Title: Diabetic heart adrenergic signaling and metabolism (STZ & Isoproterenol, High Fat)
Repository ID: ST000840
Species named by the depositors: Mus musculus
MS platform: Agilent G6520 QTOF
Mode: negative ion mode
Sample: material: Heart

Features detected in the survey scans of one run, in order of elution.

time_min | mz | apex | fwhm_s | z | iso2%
2.59 | 233.001 | 8.5e2 | 13 | - | -
2.61 | 414.107 | 9.0e2 | 7 | - | -
2.61 | 330.922 | 8.0e2 | 5 | - | -
2.62 | 380.977 | 8.4e2 | 19 | - | -
2.62 | 121.033 | 7.8e2 | 3 | - | -
2.62 | 636.219 | 7.3e2 | 7 | - | -
2.64 | 417.324 | 9.4e2 | 29 | - | -
2.64 | 159.844 | 7.3e2 | 44 | - | -
2.64 | 265.032 | 7.1e2 | 11 | - | -
2.66 | 376.135 | 1.5e3 | 24 | 1 | -
2.66 | 430.976 | 8.1e2 | 19 | - | -
2.67 | 330.978 | 7.0e2 | 26 | - | -
2.69 | 241.073 | 8.8e2 | 23 | - | -
2.72 | 233.044 | 8.4e2 | 32 | - | -
2.72 | 177.040 | 8.0e2 | 13 | - | -
2.72 | 102.977 | 6.9e2 | 20 | - | -
2.74 | 193.055 | 8.7e2 | 26 | - | -
2.74 | 327.034 | 7.7e2 | 14 | - | -
2.74 | 210.933 | 7.0e2 | 20 | - | -
2.77 | 120.039 | 1.2e3 | 55 | - | -
2.77 | 367.247 | 1.1e3 | 9 | - | -
2.77 | 330.920 | 8.7e2 | 13 | - | -
2.79 | 280.985 | 8.1e2 | 37 | - | -
2.79 | 245.182 | 7.4e2 | 10 | - | -
2.81 | 428.375 | 8.4e2 | 12 | - | -
2.81 | 176.984 | 7.2e2 | 30 | - | -
2.82 | 196.904 | 9.2e2 | 18 | - | -
2.85 | 465.131 | 1.4e3 | 9 | - | -
2.85 | 159.847 | 7.3e2 | 13 | - | -
2.85 | 466.131 | 7.0e2 | 7 | - | -
2.87 | 426.355 | 7.2e2 | 13 | - | -
2.92 | 599.232 | 1.2e3 | 50 | - | -
2.92 | 1122.030 | 7.2e2 | 13 | - | -
2.97 | 136.935 | 1.3e3 | 36 | - | -
2.97 | 272.885 | 7.0e2 | 48 | - | -
3.00 | 157.123 | 1.2e3 | 14 | - | -
3.00 | 481.183 | 1.1e3 | 10 | - | -
3.00 | 345.090 | 7.1e2 | 7 | - | -
3.02 | 330.918 | 7.4e2 | 7 | - | -
3.04 | 176.900 | 8.2e2 | 16 | - | -
3.05 | 192.067 | 7.7e2 | 24 | - | -
3.07 | 248.974 | 1.6e3 | 65 | - | -
3.12 | 291.099 | 8.8e2 | 18 | - | -
3.12 | 256.238 | 8.6e2 | 56 | - | -
3.12 | 380.979 | 7.1e2 | 8 | - | -
3.14 | 469.285 | 7.3e2 | 9 | - | -
3.15 | 193.056 | 9.4e2 | 16 | - | -
3.17 | 325.032 | 1.3e3 | 22 | - | -
3.17 | 275.108 | 1.1e3 | 66 | - | -
3.17 | 425.257 | 1.1e3 | 10 | - | -
3.17 | 397.226 | 9.3e2 | 9 | - | -
3.17 | 455.270 | 9.1e2 | 10 | 1 | -
3.19 | 439.273 | 1.4e3 | 8 | 1 | -
3.19 | 338.344 | 1.3e3 | 18 | - | -
3.19 | 397.233 | 9.8e2 | 15 | - | -
3.19 | 227.201 | 8.0e2 | 48 | - | -
3.19 | 235.062 | 7.4e2 | 23 | - | -
3.20 | 411.242 | 1.2e3 | 9 | - | -
3.20 | 483.301 | 1.0e3 | 10 | - | -
3.20 | 441.254 | 7.9e2 | 9 | - | -
3.20 | 513.308 | 7.1e2 | 10 | - | -
3.22 | 309.177 | 1.7e3 | 12 | - | -
3.24 | 174.061 | 7.7e2 | 53 | - | -
3.25 | 345.090 | 9.2e2 | 26 | - | -
3.25 | 426.968 | 8.4e2 | 8 | - | -
3.27 | 377.236 | 1.7e3 | 8 | - | -
3.29 | 111.002 | 1.1e3 | 10 | - | -
3.29 | 329.290 | 1.0e3 | 49 | - | -
3.30 | 332.271 | 8.9e2 | 29 | - | -
3.32 | 177.043 | 1.1e3 | 44 | - | -
3.32 | 135.049 | 8.8e2 | 28 | - | -
3.35 | 176.897 | 9.4e2 | 19 | - | -
3.35 | 407.158 | 8.3e2 | 35 | - | -
3.37 | 291.100 | 7.0e2 | 11 | - | -
3.39 | 339.199 | 1.2e3 | 11 | - | -
3.39 | 257.928 | 9.2e2 | 50 | - | -
3.39 | 235.065 | 8.1e2 | 13 | - | -
3.40 | 210.930 | 7.4e2 | 10 | - | -
3.40 | 312.909 | 7.3e2 | 19 | - | -
3.40 | 174.058 | 6.9e2 | 17 | - | -
3.42 | 161.843 | 6.9e2 | 70 | - | -
3.42 | 351.012 | 6.9e2 | 9 | - | -
3.44 | 136.935 | 1.2e3 | 41 | - | -
3.45 | 176.900 | 8.0e2 | 16 | - | -
3.47 | 466.127 | 8.3e2 | 39 | - | -
3.50 | 193.057 | 1.2e3 | 26 | - | -
3.50 | 315.044 | 7.7e2 | 33 | - | -
3.52 | 265.149 | 7.4e2 | 62 | - | -
3.53 | 272.882 | 7.0e2 | 19 | - | -
3.55 | 191.057 | 1.2e3 | 50 | - | -
3.55 | 233.042 | 1.0e3 | 8 | - | -
3.60 | 275.167 | 1.0e3 | 11 | - | -
3.60 | 312.911 | 8.0e2 | 56 | - | -
3.60 | 330.922 | 7.8e2 | 65 | - | -
3.60 | 217.056 | 7.7e2 | 9 | - | -
3.60 | 407.162 | 7.0e2 | 9 | - | -
3.62 | 248.974 | 8.0e2 | 10 | - | -
3.65 | 345.092 | 8.5e2 | 8 | - | -
3.65 | 195.908 | 7.3e2 | 37 | - | -
3.68 | 367.248 | 1.1e3 | 14 | - | -
3.68 | 347.092 | 6.8e2 | 13 | - | -
3.70 | 327.031 | 7.7e2 | 34 | - | -
3.70 | 241.218 | 7.1e2 | 27 | - | -
3.72 | 325.035 | 1.4e3 | 8 | - | -
3.72 | 315.042 | 8.5e2 | 10 | - | -
3.72 | 174.060 | 7.9e2 | 21 | - | -
3.72 | 1010.004 | 7.4e2 | 84 | - | -
3.77 | 637.209 | 8.6e2 | 74 | - | -
3.77 | 180.992 | 7.7e2 | 20 | - | -
3.77 | 330.975 | 7.1e2 | 28 | - | -
3.80 | 407.158 | 9.5e2 | 27 | - | -
3.82 | 367.244 | 8.5e2 | 19 | - | -
3.83 | 390.023 | 1.2e3 | 61 | - | -
3.83 | 315.046 | 1.1e3 | 10 | - | -
3.83 | 212.082 | 7.0e2 | 33 | - | -
3.83 | 329.094 | 7.0e2 | 6 | - | -
3.87 | 171.139 | 7.4e2 | 19 | - | -
3.88 | 143.034 | 8.2e2 | 32 | - | -
3.92 | 431.154 | 7.2e2 | 20 | - | -
3.93 | 332.272 | 9.9e2 | 87 | - | -
3.93 | 549.327 | 8.2e2 | 24 | - | -
3.95 | 227.199 | 7.9e2 | 13 | - | -
3.97 | 120.039 | 1.5e3 | 83 | - | -
3.97 | 149.047 | 1.0e3 | 37 | - | -
3.98 | 531.101 | 1.1e3 | 33 | - | -
3.98 | 329.291 | 8.9e2 | 28 | - | -
3.98 | 519.112 | 7.6e2 | 48 | - | -
4.00 | 263.006 | 7.6e2 | 18 | - | -
4.02 | 249.041 | 1.7e3 | 158 | - | -
4.03 | 233.046 | 1.0e3 | 7 | - | -
4.03 | 71.015 | 8.7e2 | 49 | - | -
4.03 | 272.886 | 8.2e2 | 18 | - | -
4.03 | 210.933 | 8.0e2 | 63 | - | -
4.05 | 444.137 | 9.6e2 | 19 | - | -
4.05 | 349.021 | 9.3e2 | 33 | - | -
4.05 | 291.099 | 8.5e2 | 19 | - | -
4.07 | 248.974 | 1.7e3 | 138 | - | -
4.07 | 274.053 | 8.4e2 | 77 | - | -
4.07 | 132.900 | 7.8e2 | 9 | - | -
4.08 | 113.026 | 1.1e3 | 46 | - | -
4.08 | 315.047 | 7.1e2 | 11 | - | -
4.10 | 274.057 | 7.0e2 | 10 | - | -
4.10 | 364.094 | 6.9e2 | 29 | - | -
4.11 | 193.057 | 1.1e3 | 73 | - | -
4.11 | 235.065 | 1.0e3 | 20 | - | -
4.13 | 191.058 | 9.7e2 | 21 | - | -
4.16 | 392.020 | 9.6e2 | 73 | - | -
4.16 | 198.957 | 9.4e2 | 21 | - | -
4.18 | 444.140 | 1.1e3 | 149 | - | -
4.18 | 217.052 | 9.0e2 | 9 | - | -
4.20 | 465.136 | 1.4e3 | 11 | - | -
4.20 | 210.071 | 1.3e3 | 92 | - | -
4.20 | 389.309 | 1.3e3 | 99 | - | -
4.21 | 293.180 | 7.9e2 | 23 | - | -
4.21 | 345.095 | 7.9e2 | 31 | - | -
4.25 | 265.029 | 8.3e2 | 30 | - | -
4.26 | 136.935 | 1.2e3 | 25 | - | -
4.26 | 233.046 | 9.5e2 | 12 | - | -
4.30 | 227.199 | 7.5e2 | 7 | - | -
4.31 | 390.024 | 8.9e2 | 17 | - | -
4.31 | 315.042 | 6.9e2 | 20 | - | -
4.33 | 265.033 | 7.9e2 | 20 | - | -
4.35 | 173.961 | 7.0e2 | 9 | - | -
4.35 | 282.251 | 6.8e2 | 10 | - | -
4.36 | 253.218 | 9.5e2 | 14 | - | -
4.40 | 466.124 | 8.9e2 | 13 | - | -
4.40 | 407.158 | 7.3e2 | 22 | - | -
4.40 | 138.022 | 6.9e2 | 16 | - | -
4.41 | 312.909 | 9.2e2 | 29 | - | -
4.41 | 198.955 | 8.7e2 | 23 | - | -
4.43 | 111.001 | 8.9e2 | 72 | - | -
4.45 | 465.125 | 1.7e3 | 8 | - | -
4.45 | 136.937 | 1.1e3 | 9 | - | -
4.45 | 367.247 | 1.1e3 | 16 | - | -
4.48 | 599.234 | 1.3e3 | 182 | - | -
4.48 | 330.920 | 9.8e2 | 12 | - | -
4.48 | 263.006 | 7.4e2 | 27 | - | -
4.56 | 367.245 | 1.2e3 | 46 | - | -
4.56 | 261.059 | 8.3e2 | 36 | - | -
4.58 | 176.985 | 8.9e2 | 117 | - | -
4.60 | 257.926 | 8.7e2 | 40 | - | -
4.61 | 192.070 | 8.0e2 | 14 | - | -
4.63 | 228.204 | 8.6e2 | 9 | - | -
4.66 | 275.108 | 1.4e3 | 62 | - | -
4.66 | 327.034 | 7.8e2 | 5 | - | -
4.68 | 958.236 | 9.6e2 | 12 | - | -
4.71 | 325.030 | 1.7e3 | 96 | 1 | -
4.71 | 161.011 | 9.7e2 | 9 | - | -
4.73 | 136.939 | 1.2e3 | 11 | - | -
4.73 | 198.958 | 7.8e2 | 16 | - | -
4.76 | 193.061 | 1.3e3 | 17 | - | -
4.78 | 202.055 | 6.9e2 | 47 | - | -
4.81 | 195.906 | 9.7e2 | 13 | - | -
4.83 | 330.922 | 9.1e2 | 28 | - | -
4.84 | 177.043 | 1.3e3 | 100 | - | -
4.84 | 269.219 | 7.9e2 | 6 | - | -
4.84 | 213.185 | 7.0e2 | 19 | - | -
4.86 | 637.211 | 1.0e3 | 50 | - | -
4.86 | 256.237 | 1.0e3 | 19 | - | -
4.86 | 407.163 | 7.8e2 | 25 | - | -
4.88 | 275.108 | 1.4e3 | 67 | - | -
4.88 | 327.028 | 9.3e2 | 12 | - | -
4.88 | 198.954 | 7.9e2 | 18 | - | -
4.88 | 196.905 | 7.7e2 | 77 | - | -
4.91 | 313.046 | 9.4e2 | 13 | - | -
4.93 | 135.032 | 1.5e3 | 38 | - | -
4.96 | 265.144 | 7.1e2 | 6 | - | -
4.98 | 233.042 | 1.2e3 | 7 | - | -
4.98 | 422.228 | 8.3e2 | 50 | - | -
4.99 | 327.035 | 7.7e2 | 13 | - | -
4.99 | 233.925 | 7.3e2 | 79 | - | -
5.03 | 274.053 | 1.3e3 | 82 | - | -
5.04 | 217.072 | 1.0e3 | 9 | - | -
5.04 | 248.045 | 7.5e2 | 20 | - | -
5.08 | 286.913 | 1.3e3 | 142 | - | -
5.08 | 161.843 | 1.1e3 | 78 | - | -
5.08 | 257.927 | 6.9e2 | 19 | - | -
5.09 | 211.129 | 9.4e2 | 10 | - | -
5.11 | 263.011 | 8.8e2 | 13 | - | -
5.13 | 198.959 | 7.0e2 | 10 | - | -
5.16 | 327.030 | 7.0e2 | 17 | - | -
5.18 | 311.298 | 1.3e3 | 14 | - | -
5.19 | 274.055 | 1.1e3 | 7 | - | -
5.21 | 116.963 | 1.6e3 | 180 | - | -
5.21 | 202.057 | 1.0e3 | 11 | - | -
5.24 | 691.975 | 1.2e3 | 19 | - | -
5.24 | 176.900 | 1.1e3 | 10 | - | -
5.28 | 174.060 | 9.0e2 | 92 | - | -
5.29 | 125.044 | 1.5e3 | 66 | - | -
5.29 | 367.245 | 1.2e3 | 68 | - | -
5.33 | 311.296 | 1.2e3 | 34 | - | -
5.33 | 192.069 | 6.9e2 | 14 | - | -
5.34 | 202.053 | 7.3e2 | 11 | - | -
5.36 | 136.935 | 1.2e3 | 52 | - | -
5.36 | 272.888 | 8.8e2 | 11 | - | -
5.38 | 293.177 | 1.4e3 | 23 | - | -
5.38 | 157.123 | 6.9e2 | 10 | - | -
5.39 | 161.011 | 9.7e2 | 51 | - | -
5.39 | 199.805 | 8.8e2 | 52 | - | -
5.39 | 174.061 | 8.1e2 | 11 | - | -
5.42 | 284.270 | 7.1e2 | 21 | - | -
5.44 | 332.271 | 8.7e2 | 23 | - | -
5.46 | 193.056 | 1.1e3 | 98 | - | -
5.46 | 217.028 | 1.0e3 | 53 | - | -
5.47 | 345.093 | 9.1e2 | 36 | - | -
5.47 | 256.237 | 8.2e2 | 39 | - | -
5.49 | 197.809 | 1.5e3 | 149 | - | -
5.49 | 233.045 | 1.1e3 | 42 | - | -
5.49 | 327.033 | 9.1e2 | 14 | - | -
5.52 | 483.379 | 7.9e2 | 22 | - | -
5.56 | 162.840 | 9.4e2 | 43 | - | -
5.57 | 249.042 | 1.6e3 | 35 | - | -
5.57 | 691.978 | 1.1e3 | 71 | - | -
5.57 | 312.909 | 7.3e2 | 31 | - | -
5.61 | 157.121 | 8.8e2 | 16 | - | -
5.62 | 288.909 | 7.3e2 | 9 | - | -
5.66 | 161.845 | 1.1e3 | 9 | - | -
5.66 | 313.183 | 1.0e3 | 19 | - | -
5.66 | 329.289 | 8.5e2 | 56 | - | -
5.67 | 217.073 | 7.9e2 | 14 | - | -
5.72 | 159.845 | 1.2e3 | 141 | - | -
5.72 | 233.042 | 9.8e2 | 15 | - | -
5.72 | 327.029 | 9.4e2 | 58 | - | -
5.74 | 284.267 | 6.8e2 | 31 | - | -
5.76 | 177.042 | 1.2e3 | 29 | - | -
5.76 | 160.843 | 8.3e2 | 59 | - | -
5.77 | 176.983 | 8.7e2 | 35 | - | -
5.79 | 176.898 | 1.1e3 | 109 | - | -
5.81 | 202.055 | 7.4e2 | 45 | - | -
5.82 | 312.907 | 7.8e2 | 8 | - | -
5.84 | 444.137 | 8.2e2 | 37 | - | -
5.86 | 171.139 | 1.1e3 | 19 | - | -
5.86 | 422.231 | 7.1e2 | 42 | - | -
5.89 | 274.053 | 1.0e3 | 57 | - | -
5.89 | 332.272 | 7.0e2 | 13 | - | -
5.92 | 637.209 | 1.1e3 | 167 | - | -
5.94 | 465.134 | 1.2e3 | 12 | - | -
5.94 | 198.956 | 8.8e2 | 58 | - | -
5.96 | 177.040 | 1.3e3 | 12 | - | -
5.97 | 288.908 | 7.1e2 | 7 | - | -
5.97 | 1122.028 | 6.8e2 | 9 | - | -
5.99 | 261.056 | 7.5e2 | 36 | - | -
5.99 | 272.104 | 7.4e2 | 36 | - | -
6.01 | 173.958 | 7.9e2 | 41 | - | -
6.01 | 176.984 | 7.0e2 | 24 | - | -
6.04 | 199.006 | 8.3e2 | 19 | - | -
6.09 | 345.090 | 1.0e3 | 21 | - | -
6.10 | 407.158 | 8.2e2 | 25 | - | -
6.10 | 290.065 | 7.0e2 | 6 | - | -
6.15 | 233.045 | 1.1e3 | 22 | - | -
6.15 | 111.003 | 7.2e2 | 16 | - | -
6.17 | 116.962 | 1.6e3 | 53 | - | -
6.17 | 312.912 | 7.4e2 | 8 | - | -
6.20 | 136.935 | 1.3e3 | 196 | - | -
6.22 | 249.040 | 1.5e3 | 20 | - | -
6.24 | 171.138 | 9.5e2 | 42 | - | -
6.24 | 291.101 | 7.2e2 | 11 | - | -
6.25 | 519.113 | 9.4e2 | 48 | - | -
6.25 | 288.911 | 8.1e2 | 42 | - | -
6.29 | 177.043 | 1.5e3 | 54 | - | -
6.30 | 984.992 | 6.8e2 | 7 | - | -
6.32 | 465.134 | 1.5e3 | 17 | - | -
6.34 | 196.905 | 7.9e2 | 38 | - | -
6.34 | 217.075 | 7.3e2 | 13 | - | -
6.35 | 120.041 | 8.7e2 | 6 | - | -
6.37 | 195.811 | 1.1e3 | 46 | - | -
6.42 | 248.976 | 1.2e3 | 13 | - | -
6.42 | 392.290 | 1.0e3 | 14 | - | -
6.42 | 938.992 | 9.7e2 | 295 | - | -
6.44 | 407.155 | 8.5e2 | 5 | - | -
6.45 | 249.041 | 1.7e3 | 75 | - | -
6.45 | 367.245 | 1.5e3 | 75 | - | -
6.45 | 116.961 | 1.3e3 | 10 | - | -
6.47 | 210.930 | 8.2e2 | 8 | - | -
6.49 | 233.044 | 1.3e3 | 15 | - | -
6.54 | 332.270 | 8.0e2 | 65 | - | -
6.54 | 444.137 | 7.5e2 | 13 | - | -
6.55 | 465.136 | 1.1e3 | 11 | - | -
6.55 | 120.039 | 8.9e2 | 12 | - | -
6.57 | 959.974 | 1.7e3 | 398 | - | -
6.57 | 221.082 | 1.2e3 | 25 | - | -
6.57 | 600.241 | 7.8e2 | 19 | - | -
6.57 | 176.984 | 7.0e2 | 12 | - | -
6.60 | 233.046 | 1.3e3 | 8 | - | -
6.60 | 291.099 | 7.4e2 | 8 | - | -
6.62 | 233.001 | 1.5e3 | 228 | - | -
6.62 | 966.001 | 1.0e3 | 164 | - | -
6.62 | 422.229 | 7.5e2 | 49 | - | -
6.65 | 225.085 | 7.1e2 | 10 | - | -
6.72 | 161.843 | 1.1e3 | 102 | - | -
6.72 | 519.113 | 8.1e2 | 58 | - | -
6.73 | 389.310 | 1.3e3 | 178 | - | -
6.73 | 329.096 | 1.1e3 | 7 | - | -
6.75 | 230.918 | 7.1e2 | 21 | - | -
6.77 | 275.107 | 1.4e3 | 54 | - | -
6.78 | 274.053 | 1.2e3 | 38 | - | -
6.83 | 312.909 | 8.4e2 | 43 | - | -
6.83 | 235.002 | 8.1e2 | 21 | - | -
6.83 | 444.137 | 7.6e2 | 49 | - | -
6.83 | 202.054 | 7.5e2 | 22 | - | -
6.85 | 257.925 | 7.4e2 | 80 | - | -
6.87 | 249.038 | 1.2e3 | 10 | - | -
6.87 | 261.058 | 6.9e2 | 28 | - | -
6.88 | 177.043 | 1.4e3 | 29 | - | -
6.90 | 120.038 | 7.8e2 | 19 | - | -
6.90 | 227.201 | 7.6e2 | 70 | - | -
6.92 | 198.956 | 8.6e2 | 65 | - | -
6.92 | 327.031 | 8.1e2 | 35 | - | -
6.92 | 171.137 | 7.0e2 | 11 | - | -
6.92 | 248.048 | 6.9e2 | 21 | - | -
6.95 | 195.812 | 9.5e2 | 50 | - | -
6.95 | 227.129 | 9.4e2 | 18 | - | -
6.95 | 168.992 | 7.0e2 | 19 | - | -
6.97 | 227.132 | 1.1e3 | 12 | - | -
6.97 | 600.233 | 8.5e2 | 28 | - | -
6.97 | 256.239 | 8.2e2 | 8 | - | -
6.98 | 345.096 | 7.9e2 | 7 | - | -
6.98 | 288.910 | 7.2e2 | 10 | - | -
7.00 | 691.977 | 1.3e3 | 202 | - | -
7.00 | 174.060 | 1.1e3 | 40 | - | -
7.00 | 711.941 | 9.7e2 | 236 | - | -
7.00 | 312.908 | 8.4e2 | 18 | - | -
7.00 | 173.959 | 7.0e2 | 22 | - | -
7.02 | 265.029 | 7.5e2 | 41 | - | -
7.07 | 422.230 | 9.4e2 | 64 | - | -
7.07 | 217.072 | 7.2e2 | 8 | - | -
7.10 | 110.978 | 1.7e3 | 10 | - | -
7.13 | 272.102 | 7.5e2 | 52 | - | -
7.13 | 263.005 | 7.5e2 | 10 | - | -
7.15 | 169.087 | 9.0e2 | 15 | - | -
7.15 | 261.055 | 7.4e2 | 20 | - | -
7.17 | 330.975 | 7.8e2 | 16 | - | -
7.17 | 233.927 | 7.1e2 | 22 | - | -
7.20 | 332.271 | 9.8e2 | 109 | - | -
7.20 | 286.103 | 8.5e2 | 16 | - | -
7.20 | 984.999 | 7.1e2 | 58 | - | -
7.22 | 329.289 | 9.7e2 | 96 | - | -
7.22 | 202.054 | 7.6e2 | 14 | - | -
7.22 | 261.059 | 6.9e2 | 13 | - | -
7.27 | 636.213 | 9.8e2 | 48 | - | -
7.27 | 257.924 | 7.9e2 | 11 | - | -
7.28 | 111.001 | 7.3e2 | 9 | - | -
7.32 | 312.909 | 1.2e3 | 19 | - | -
7.32 | 193.056 | 1.0e3 | 57 | - | -
7.33 | 176.897 | 1.5e3 | 98 | - | -
7.33 | 159.846 | 1.1e3 | 45 | - | -
7.33 | 171.138 | 8.9e2 | 84 | - | -
7.33 | 212.082 | 7.6e2 | 41 | - | -
7.33 | 234.924 | 7.1e2 | 32 | - | -
7.35 | 227.129 | 1.4e3 | 17 | - | -
7.35 | 177.041 | 1.2e3 | 12 | - | -
7.35 | 120.039 | 9.5e2 | 28 | - | -
7.35 | 407.161 | 9.1e2 | 36 | - | -
7.35 | 265.026 | 8.0e2 | 14 | - | -
7.38 | 599.234 | 1.3e3 | 126 | - | -
7.38 | 637.216 | 8.8e2 | 13 | 1 | -
7.38 | 230.918 | 7.3e2 | 39 | - | -
7.40 | 329.097 | 7.7e2 | 77 | - | -
7.41 | 272.885 | 1.2e3 | 185 | - | -
7.41 | 235.000 | 8.3e2 | 42 | - | -
